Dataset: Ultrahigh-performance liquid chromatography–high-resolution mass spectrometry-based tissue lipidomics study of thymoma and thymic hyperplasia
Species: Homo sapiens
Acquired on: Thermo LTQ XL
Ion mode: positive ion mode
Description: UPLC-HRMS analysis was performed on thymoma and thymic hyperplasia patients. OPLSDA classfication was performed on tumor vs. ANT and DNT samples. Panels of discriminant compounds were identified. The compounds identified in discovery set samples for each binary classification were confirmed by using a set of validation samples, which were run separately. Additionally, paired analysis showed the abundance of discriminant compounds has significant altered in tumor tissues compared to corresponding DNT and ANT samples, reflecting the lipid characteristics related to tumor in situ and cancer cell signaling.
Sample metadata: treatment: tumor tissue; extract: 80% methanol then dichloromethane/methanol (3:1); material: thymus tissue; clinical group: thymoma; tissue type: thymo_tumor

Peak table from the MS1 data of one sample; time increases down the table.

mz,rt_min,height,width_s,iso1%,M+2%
812.512,10.26,5.3e4,15,-,-
744.530,10.26,5.2e4,11,41,-
812.464,10.26,3.4e4,13,48,-
813.738,10.26,2.8e4,10,-,-
744.502,10.26,2.0e4,13,-,-
812.303,10.26,2.0e4,8,126,-
812.936,10.26,1.7e4,7,65,-
745.618,10.28,1.2e5,16,-,-
605.515,10.28,3.5e4,16,-,-
198.633,10.28,2.2e4,11,-,-
814.668,10.28,2.2e4,9,-,-
812.376,10.28,1.9e4,16,75,-
812.534,10.29,8.0e4,11,46,-
812.553,10.29,6.8e4,15,56,-
812.706,10.29,5.9e4,22,65,28
196.738,10.29,3.5e4,8,-,-
816.639,10.29,2.0e4,13,-,-
812.691,10.31,8.4e4,17,57,19
816.589,10.31,2.5e4,14,-,-
812.420,10.31,2.2e4,13,69,-
766.534,10.31,1.5e4,18,-,-
812.666,10.32,7.8e4,7,-,-
813.682,10.32,4.6e4,18,-,-
812.481,10.32,3.7e4,22,40,-
790.535,10.32,3.0e4,22,46,-
196.733,10.32,2.9e4,4,-,-
812.454,10.32,2.8e4,19,55,-
603.498,10.32,2.8e4,8,-,-
812.805,10.32,2.1e4,8,-,-
791.586,10.32,2.0e4,21,-,-
839.654,10.32,1.6e4,10,-,-
812.659,10.34,1.6e5,16,-,-
812.731,10.34,4.9e4,5,-,-
794.515,10.34,1.8e4,13,-,-
778.573,10.35,1.7e5,16,40,9
198.624,10.35,1.8e4,7,-,-
812.394,10.35,1.6e4,24,-,-
782.567,10.37,3.1e4,18,43,-
603.503,10.37,2.8e4,4,-,-
818.576,10.37,2.3e4,35,-,-
